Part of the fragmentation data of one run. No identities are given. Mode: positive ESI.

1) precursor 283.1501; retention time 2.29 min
95.046|2; 107.051|3; 109.063|3; 127.033|3; 127.077|3; 135.076|3
137.057|3; 157.982|2; 161.060|2; 168.079|3; 172.060|14; 177.137|2
187.112|2; 195.973|4; 210.094|2; 213.085|2; 230.093|3; 234.109|3
237.166|3; 243.147|2; 248.127|3; 253.104|3; 260.076|3; 265.146|14
267.165|4; 268.057|2; 281.141|4; 283.151|100

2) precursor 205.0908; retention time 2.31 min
95.025|3; 97.069|2; 102.056|3; 105.036|3; 109.064|3; 115.052|3
124.983|2; 135.947|3; 139.057|9; 145.019|3; 148.059|3; 149.095|2
158.012|2; 161.064|6; 163.028|2; 180.014|2; 181.066|3; 183.054|3
183.077|14; 189.047|2; 205.091|100

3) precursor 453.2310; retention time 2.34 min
105.031|3; 116.993|3; 175.114|3; 195.034|5; 205.087|3; 217.998|4
221.115|3; 235.069|3; 251.086|3; 263.056|3; 270.080|3; 273.121|5
291.100|5; 303.101|3; 321.118|4; 341.020|3; 395.060|4; 409.140|6
409.179|3; 410.737|4; 415.031|4; 425.080|3; 435.186|5; 435.222|25
436.228|4; 447.732|3; 451.180|4; 453.233|100

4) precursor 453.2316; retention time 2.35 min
125.105|6; 149.060|11; 155.040|6; 155.108|6; 163.037|7; 175.065|5
189.046|7; 192.018|5; 195.135|6; 215.029|6; 215.065|7; 241.047|5
243.065|5; 256.997|6; 274.108|7; 309.035|5; 335.136|6; 346.208|7
350.770|7; 393.302|5; 397.434|6; 399.120|5; 421.082|5; 435.218|30
436.227|15; 451.215|61; 451.287|5; 453.231|100

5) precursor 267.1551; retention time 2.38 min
105.045|5; 107.054|6; 110.063|8; 112.971|5; 115.049|7; 139.077|5
149.073|6; 153.021|7; 162.075|4; 169.043|5; 174.132|7; 175.096|5
193.094|6; 203.113|6; 204.152|5; 215.029|9; 215.136|5; 223.134|7
231.026|8; 232.066|7; 232.143|9; 245.752|8; 248.112|5; 249.104|10
249.150|6; 261.775|5; 265.137|6; 267.156|100

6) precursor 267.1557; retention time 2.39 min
88.935|5; 109.064|4; 121.057|5; 135.114|5; 143.061|10; 159.078|12
162.093|4; 167.033|6; 167.108|6; 172.043|4; 177.095|8; 183.989|4
209.098|5; 211.011|5; 248.127|3; 249.109|8; 250.044|4; 267.157|100

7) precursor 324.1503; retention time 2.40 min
124.075|100; 125.076|21; 136.077|43; 149.022|32; 153.053|27; 162.096|27
163.079|52; 167.075|21; 168.989|21; 193.036|25; 214.044|39; 215.023|26
221.016|32; 224.105|29; 231.151|25; 260.034|36; 270.995|30; 271.124|31
272.049|24; 276.026|42; 281.134|46; 294.020|25; 296.118|39; 297.191|69
305.138|30; 307.028|37; 315.132|32; 322.140|46

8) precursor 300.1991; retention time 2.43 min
81.070|19; 82.054|11; 84.080|27; 102.090|16; 112.069|9; 123.118|23
128.099|12; 145.046|18; 155.105|19; 162.088|9; 167.037|12; 181.066|9
187.108|56; 193.137|83; 194.137|11; 194.973|9; 202.105|22; 205.941|10
206.144|16; 208.987|10; 216.122|11; 228.125|9; 239.128|10; 241.135|9
241.169|13; 280.034|14; 298.171|11; 300.199|100

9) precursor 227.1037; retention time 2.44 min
105.033|4; 117.981|5; 120.088|5; 121.059|3; 128.991|5; 135.120|3
145.110|5; 147.081|3; 149.054|6; 158.107|5; 161.063|5; 161.965|6
163.026|7; 177.051|4; 179.977|4; 180.120|5; 181.124|6; 183.079|4
189.037|4; 192.106|4; 205.035|6; 205.093|26; 206.096|4; 207.054|15
209.112|9; 218.071|3; 223.032|3; 227.104|100

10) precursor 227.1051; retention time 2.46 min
95.045|10; 107.071|8; 121.066|9; 121.104|13; 123.083|15; 133.920|10
133.971|8; 141.054|7; 149.061|16; 151.110|8; 152.984|8; 163.111|8
164.070|7; 171.979|10; 174.040|9; 176.058|9; 179.968|10; 180.820|12
181.121|10; 182.112|10; 191.102|9; 204.017|11; 205.095|10; 206.092|8
209.118|9; 209.148|14; 212.002|8; 227.104|100

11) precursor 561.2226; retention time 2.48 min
195.034|7; 213.044|19; 231.053|32; 232.058|5; 249.064|42; 250.068|4
387.131|100; 388.137|17; 389.136|5; 405.146|5

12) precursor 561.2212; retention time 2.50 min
109.100|3; 149.058|3; 195.038|4; 200.905|3; 213.044|8; 214.045|5
231.054|47; 232.063|4; 233.064|5; 249.063|56; 249.114|5; 250.069|8
259.084|3; 264.078|3; 265.144|3; 296.108|3; 307.111|4; 337.104|16
338.111|3; 365.118|4; 386.171|3; 387.135|100; 388.137|17; 389.051|5
389.139|3; 391.063|3; 405.144|8; 527.165|7

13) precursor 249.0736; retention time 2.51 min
83.084|5; 91.054|7; 147.082|6; 153.094|5; 161.072|9; 167.100|8
171.099|14; 173.028|10; 187.033|5; 188.073|4; 190.082|5; 191.069|6
199.117|6; 210.085|8; 213.052|4; 213.111|4; 215.041|5; 225.094|5
232.038|5; 232.098|5; 244.055|5; 247.095|4; 249.074|100

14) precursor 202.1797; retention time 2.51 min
99.081|3; 122.059|4; 123.117|3; 137.097|6; 138.095|4; 143.108|76
144.109|20; 151.938|6; 163.026|6; 169.065|5; 178.046|4; 183.098|4
199.932|3; 202.178|100

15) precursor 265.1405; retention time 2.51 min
93.054|7; 105.033|37; 141.058|9; 145.049|7; 151.079|7; 154.043|10
160.992|7; 171.042|11; 175.096|8; 177.062|7; 179.003|8; 187.084|8
189.092|10; 191.109|10; 200.086|15; 204.057|7; 207.094|10; 207.134|8
209.907|9; 223.124|7; 229.129|8; 231.050|9; 231.159|7; 233.029|7
241.085|9; 250.136|7; 258.082|7; 265.138|100

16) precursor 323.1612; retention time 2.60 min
109.070|3; 111.042|4; 114.949|4; 121.101|3; 124.073|16; 130.063|4
136.075|31; 149.088|4; 153.125|4; 156.105|4; 160.088|3; 164.069|48
165.072|4; 180.049|5; 181.041|4; 182.080|100; 183.085|12; 205.084|4
223.092|4; 248.118|4; 259.085|5; 267.096|3; 277.124|3; 286.183|4
293.193|3; 301.000|5; 315.151|4; 321.128|15

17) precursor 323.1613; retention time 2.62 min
95.049|5; 96.043|7; 122.063|5; 122.880|7; 123.122|6; 124.076|24
125.080|6; 136.079|18; 159.095|6; 159.121|5; 160.987|5; 164.071|81
167.085|6; 182.081|100; 183.082|5; 202.108|6; 205.085|5; 215.018|5
233.016|6; 274.090|7; 285.094|5; 287.143|5; 303.135|5; 305.133|7
321.065|6; 321.140|6; 321.173|9; 321.239|8

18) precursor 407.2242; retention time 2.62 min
133.091|9; 165.063|8; 167.068|9; 169.085|9; 175.070|8; 194.957|7
195.137|7; 203.039|7; 219.062|9; 219.114|7; 232.070|9; 243.054|8
255.077|8; 267.116|9; 278.957|9; 287.090|20; 292.134|8; 297.086|9
318.102|11; 321.062|7; 329.967|7; 339.106|7; 343.166|7; 379.151|7
392.195|9; 405.109|7; 405.178|12; 407.225|100

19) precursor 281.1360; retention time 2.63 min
121.025|2; 121.101|4; 122.062|3; 123.037|4; 125.053|3; 126.055|2
127.108|2; 139.034|6; 161.059|3; 165.085|6; 165.130|2; 167.913|3
176.952|2; 185.082|2; 187.028|3; 193.124|2; 195.044|2; 197.017|2
204.013|2; 214.971|3; 239.063|3; 242.036|2; 244.135|2; 247.132|2
252.074|2; 262.115|3; 265.016|2; 281.136|100

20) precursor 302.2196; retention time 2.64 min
81.066|5; 89.023|7; 90.948|5; 98.067|7; 113.083|15; 130.077|6
130.109|100; 154.076|6; 172.132|26; 177.091|6; 181.059|6; 191.105|5
193.136|6; 197.122|9; 223.143|5; 233.042|5; 242.063|7; 256.009|5
260.054|5; 265.138|7; 267.121|7; 267.159|11; 284.205|7; 285.213|10
286.135|6; 288.094|6; 293.131|6; 300.112|6

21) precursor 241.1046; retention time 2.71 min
97.099|7; 99.048|7; 105.067|7; 107.086|11; 125.096|11; 149.095|8
152.996|11; 164.109|10; 173.047|9; 177.093|12; 179.000|6; 187.050|9
189.074|6; 195.113|9; 197.116|13; 201.084|11; 204.111|13; 205.092|11
205.124|14; 206.069|9; 207.138|6; 217.080|19; 222.129|8; 223.145|8
225.122|16; 241.103|100

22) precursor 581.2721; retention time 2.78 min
148.072|2; 181.053|3; 204.993|2; 234.157|2; 253.089|2; 265.143|3
267.113|2; 267.155|100; 268.159|15; 313.121|2; 335.151|3; 337.105|28
338.108|4; 368.174|3

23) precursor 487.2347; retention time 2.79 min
95.087|100; 96.005|52; 109.062|45; 125.059|50; 130.111|56; 139.115|60
145.062|42; 149.098|50; 159.113|45; 170.112|55; 173.014|48; 183.072|52
196.087|44; 202.109|44; 215.132|42; 221.135|66; 223.113|48; 225.038|65
232.110|42; 236.142|48; 245.047|89; 270.088|47; 276.146|52; 302.190|56
305.073|58; 313.090|48; 335.106|93; 427.166|50

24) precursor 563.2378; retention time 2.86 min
172.995|5; 189.044|7; 205.096|4; 209.052|6; 211.170|5; 227.060|24
228.056|8; 245.070|33; 246.072|7; 263.081|23; 263.118|6; 267.166|9
280.071|5; 285.134|14; 291.115|9; 301.096|26; 302.086|6; 303.125|8
307.024|5; 319.105|100; 320.113|12; 321.076|6; 321.108|7; 337.107|18
338.131|5; 462.103|5; 561.155|8; 563.237|79

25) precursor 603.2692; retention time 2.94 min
209.048|4; 227.059|15; 228.064|2; 245.069|35; 246.072|4; 263.080|42
264.083|5; 281.091|3; 415.164|100; 416.167|21; 417.171|3; 433.174|5

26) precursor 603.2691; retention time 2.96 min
209.048|6; 227.059|15; 245.070|30; 246.075|4; 263.080|39; 264.084|2
415.164|100; 416.167|18; 417.168|4; 433.173|6

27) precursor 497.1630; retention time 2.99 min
145.104|11; 154.124|10; 161.078|9; 164.063|11; 173.015|11; 181.048|16
187.077|10; 197.126|10; 199.093|11; 199.142|11; 209.077|16; 229.063|12
255.083|11; 281.156|16; 284.166|12; 291.117|24; 293.152|11; 298.171|23
307.141|13; 337.112|14; 368.070|11; 402.182|19; 408.191|12; 467.161|12
471.071|11; 479.273|11; 495.231|15; 497.167|100

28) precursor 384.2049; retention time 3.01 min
89.061|7; 95.052|2; 99.047|2; 133.074|2; 155.102|2; 167.145|2
177.055|3; 177.113|2; 186.107|2; 188.101|2; 192.119|2; 199.094|2
221.126|2; 226.110|2; 227.085|2; 276.156|2; 297.070|2; 329.954|2
357.118|2; 359.690|2; 368.227|3; 369.688|2; 373.212|6; 380.063|2
381.699|3; 382.129|2; 382.207|5; 384.206|100

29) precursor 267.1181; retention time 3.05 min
99.049|10; 110.069|6; 119.078|13; 121.101|9; 123.091|7; 137.012|6
142.076|6; 163.102|9; 163.148|6; 167.105|12; 169.052|8; 175.000|7
178.109|7; 180.996|6; 181.080|6; 191.075|6; 197.062|6; 203.148|6
207.138|7; 209.120|6; 213.137|8; 220.131|7; 236.756|10; 247.030|7
249.103|6; 249.144|12; 265.157|7; 267.119|100

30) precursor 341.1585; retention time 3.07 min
105.037|15; 111.085|11; 124.084|9; 127.995|12; 147.044|8; 153.060|9
155.031|21; 159.052|8; 163.075|90; 167.076|11; 169.047|100; 170.056|66
171.064|16; 181.053|16; 199.059|10; 211.137|11; 235.151|9; 244.089|11
248.122|11; 263.145|12; 279.030|10; 283.070|11; 285.054|10; 322.269|9
339.107|57; 339.146|25; 339.179|34; 341.154|84

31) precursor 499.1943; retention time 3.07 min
209.079|3; 218.055|2; 233.080|2; 235.065|3; 246.063|3; 257.070|3
267.153|2; 283.173|2; 309.073|2; 337.102|6; 344.108|3; 353.196|2
357.145|2; 374.059|2; 381.154|3; 398.476|3; 418.167|3; 457.086|2
481.232|3; 496.149|3; 496.184|7; 496.693|7; 497.155|5; 497.194|3
497.238|7; 497.269|5; 497.598|2; 499.195|100

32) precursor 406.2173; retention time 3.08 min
84.074|7; 100.074|11; 144.077|14; 151.080|9; 177.127|7; 180.093|9
191.157|16; 199.991|9; 201.091|8; 205.125|10; 210.079|8; 212.072|8
232.127|8; 234.917|9; 243.026|11; 248.133|8; 250.138|9; 274.077|8
282.080|10; 298.987|10; 303.075|8; 309.146|10; 334.221|8; 358.156|9
364.139|9; 373.170|8; 386.091|11; 406.214|100

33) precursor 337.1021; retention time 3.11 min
77.039|1; 105.033|2; 106.043|1; 145.824|1; 149.053|1; 158.046|1
160.988|2; 163.028|2; 179.001|2; 180.002|1; 182.081|2; 197.011|2
207.055|1; 215.021|5; 216.024|1; 230.071|42; 231.073|4; 232.067|2
267.055|3; 278.100|1; 285.063|6; 287.017|1; 290.172|2; 295.047|1
313.052|2; 335.138|2; 335.183|2; 337.103|100

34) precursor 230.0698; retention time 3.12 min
95.053|3; 100.993|2; 105.033|80; 106.038|7; 119.000|3; 149.060|23
150.062|18; 160.993|7; 163.027|7; 179.001|20; 180.007|2; 181.037|10
197.011|24; 198.023|2; 200.806|2; 207.054|8; 212.099|3; 212.142|2
215.023|47; 216.025|3; 225.065|7; 230.070|100

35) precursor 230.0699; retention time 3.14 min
77.040|2; 78.041|1; 95.049|3; 100.991|3; 105.033|59; 106.037|8
149.059|17; 150.062|18; 152.043|1; 160.989|3; 163.027|8; 178.999|13
181.038|6; 186.111|2; 197.013|17; 198.017|6; 207.054|6; 209.067|1
212.099|4; 212.122|2; 213.089|1; 214.975|1; 215.023|34; 217.023|2
225.042|1; 225.066|5; 227.065|2; 230.070|100

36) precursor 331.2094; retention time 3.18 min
96.088|2; 99.037|2; 125.059|2; 133.102|2; 137.058|3; 141.000|2
148.969|3; 149.059|66; 150.062|2; 161.131|2; 179.073|2; 183.053|2
202.162|2; 225.136|2; 229.085|2; 229.123|2; 242.222|2; 245.152|3
258.282|2; 279.152|3; 280.135|2; 283.105|2; 301.092|2; 311.185|2
323.092|2; 329.156|5; 329.195|12; 331.209|100

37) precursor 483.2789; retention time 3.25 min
89.061|100; 133.086|91; 134.085|9; 135.042|11; 140.074|15; 149.058|9
166.059|11; 166.090|67; 168.135|18; 177.109|22; 193.134|10; 198.082|13
210.116|39; 232.123|19; 233.130|9; 249.139|9; 299.172|11; 309.191|9
320.196|9; 320.352|10; 323.075|10; 325.172|11; 327.145|9; 378.655|13
390.185|9; 439.168|10; 481.266|11; 481.288|14

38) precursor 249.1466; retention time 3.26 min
85.020|6; 105.035|7; 105.072|8; 115.998|6; 125.098|6; 149.095|7
151.070|13; 153.069|8; 163.033|5; 163.076|7; 178.058|12; 188.058|5
189.091|5; 197.005|7; 207.074|6; 213.098|6; 218.134|8; 223.144|11
230.058|12; 231.038|10; 231.112|4; 245.105|6; 249.145|100

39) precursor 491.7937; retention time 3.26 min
123.040|34; 133.088|87; 166.091|33; 177.103|45; 177.116|65; 178.118|46
184.080|41; 188.103|100; 196.084|31; 197.071|33; 210.120|98; 221.138|41
263.094|76; 275.099|30; 321.118|30; 385.104|41; 385.156|33; 395.135|41
401.199|33; 419.222|34; 479.529|29; 483.280|77; 484.286|42; 488.714|30
489.153|32; 489.213|61; 489.274|39; 490.264|59

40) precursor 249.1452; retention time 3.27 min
81.071|8; 105.033|5; 116.099|8; 142.076|8; 143.001|6; 147.076|6
152.946|5; 160.978|6; 161.008|5; 163.113|7; 167.107|6; 180.120|7
187.062|8; 197.026|5; 203.103|7; 207.119|7; 219.056|7; 220.081|6
226.987|6; 229.112|6; 231.102|12; 249.145|100

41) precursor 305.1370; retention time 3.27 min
81.071|10; 111.036|7; 112.083|5; 119.059|6; 122.057|6; 133.063|15
152.061|7; 192.060|6; 193.083|6; 209.049|7; 213.104|6; 215.093|8
216.098|7; 217.116|6; 223.115|5; 224.152|6; 225.067|6; 228.089|6
229.081|7; 230.138|6; 258.125|7; 259.074|7; 273.098|11; 285.119|15
285.177|7; 286.124|12; 287.167|7; 305.134|100

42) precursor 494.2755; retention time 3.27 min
89.059|100; 106.075|67; 137.059|80; 144.077|57; 146.091|76; 155.100|61
190.130|73; 195.981|67; 211.000|63; 211.117|78; 232.121|80; 248.119|59
283.054|63; 285.060|73; 291.118|84; 297.145|61; 313.709|71; 331.181|71
372.165|61; 393.716|73; 395.230|59; 455.269|73; 458.096|63; 474.275|59
475.193|67; 491.253|84; 491.769|84; 492.272|71

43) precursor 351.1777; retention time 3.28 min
101.057|2; 137.058|3; 146.065|3; 149.061|3; 152.099|3; 167.066|5
183.096|3; 207.100|2; 230.093|3; 235.094|49; 236.096|6; 240.071|2
249.106|3; 256.072|3; 260.167|3; 272.097|4; 277.102|5; 293.138|15
313.243|3; 316.168|2; 327.140|3; 331.200|3; 333.208|5; 335.211|3
349.123|6; 349.159|15; 349.205|9; 351.182|100

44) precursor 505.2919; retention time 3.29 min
89.061|38; 90.066|14; 129.072|8; 133.085|100; 144.056|12; 144.074|14
149.059|15; 155.103|11; 164.104|11; 166.088|30; 169.199|10; 177.109|35
188.106|21; 194.994|9; 210.125|17; 232.138|9; 234.054|13; 235.051|9
245.140|10; 254.136|10; 259.169|9; 285.065|11; 292.180|9; 294.062|9
307.118|8; 308.162|9; 351.118|10; 370.992|11

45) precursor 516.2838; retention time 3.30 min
114.920|6; 144.075|5; 152.154|6; 162.076|6; 163.053|6; 166.092|13
173.061|6; 175.145|15; 210.117|7; 211.174|18; 212.177|7; 227.091|5
231.091|6; 276.163|5; 292.974|5; 325.047|7; 351.237|7; 392.184|6
427.111|6; 453.132|5; 470.099|5; 493.351|7; 506.300|6; 513.273|16
513.772|7; 514.171|5; 514.224|8; 516.285|100

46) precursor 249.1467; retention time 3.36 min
109.063|4; 119.090|4; 123.080|5; 137.099|4; 139.037|3; 147.085|5
157.097|3; 158.112|5; 169.038|4; 173.999|3; 177.091|3; 197.002|3
198.076|4; 204.053|6; 208.980|3; 221.962|4; 230.093|3; 231.058|3
232.054|5; 233.031|2; 236.121|4; 249.147|100

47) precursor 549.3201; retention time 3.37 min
89.059|7; 117.092|5; 144.075|6; 175.100|4; 177.110|7; 199.118|6
210.113|12; 230.142|5; 233.082|8; 254.145|4; 255.060|4; 259.078|5
280.100|5; 282.175|4; 283.149|5; 287.095|4; 313.133|4; 337.106|100
338.107|19; 339.118|4; 347.172|4; 367.184|4; 404.114|4; 503.149|4
520.198|4; 526.505|6; 526.993|4; 549.321|7

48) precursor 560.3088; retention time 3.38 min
133.084|8; 137.007|4; 143.112|4; 169.123|5; 177.111|5; 188.106|4
232.128|4; 249.158|4; 254.150|5; 259.078|4; 276.164|5; 298.675|4
337.106|9; 343.018|3; 347.151|4; 380.070|5; 471.964|4; 489.202|4
539.223|4; 549.325|4; 549.821|7; 557.266|5; 557.300|7; 557.837|6
558.242|4; 558.299|6; 558.334|13; 560.313|100

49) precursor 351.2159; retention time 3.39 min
109.063|6; 145.102|3; 153.052|4; 161.099|4; 163.073|3; 163.115|4
164.063|3; 165.025|3; 168.070|5; 193.966|3; 194.244|3; 195.986|3
223.088|5; 223.127|3; 243.018|3; 258.063|5; 275.061|3; 281.146|4
286.285|3; 290.070|4; 291.194|3; 333.193|3; 334.190|4; 335.221|4
341.078|3; 349.173|15; 349.191|16; 351.213|100

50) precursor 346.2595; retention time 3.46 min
81.069|13; 86.997|7; 97.103|10; 106.042|7; 125.096|12; 149.094|6
151.076|6; 153.088|6; 163.075|10; 164.083|12; 188.130|10; 196.139|5
200.117|7; 225.146|5; 236.131|7; 236.971|6; 245.985|7; 258.131|5
277.040|5; 291.193|7; 293.213|9; 296.110|6; 301.204|5; 303.131|5
317.109|7; 325.147|6; 328.246|6; 346.262|100

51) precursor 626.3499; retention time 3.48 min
89.058|14; 133.085|14; 180.071|8; 208.098|13; 256.119|9; 257.042|8
276.146|8; 285.163|8; 299.149|10; 301.135|11; 309.213|8; 325.181|9
337.098|14; 339.112|11; 373.173|17; 415.198|12; 423.706|8; 467.299|10
468.235|9; 571.321|8; 591.321|12; 616.863|8; 623.278|8; 623.343|18
623.874|18; 624.278|22; 624.366|34; 626.346|100

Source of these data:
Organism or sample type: Homo sapiens
MS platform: maXis
Preparation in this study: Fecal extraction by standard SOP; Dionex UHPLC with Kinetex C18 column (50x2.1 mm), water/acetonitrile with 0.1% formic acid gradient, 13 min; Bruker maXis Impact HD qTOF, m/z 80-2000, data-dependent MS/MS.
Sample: material: feces
Study: Danone fermentation study
Tags: fecal, fermentation, fermented foods
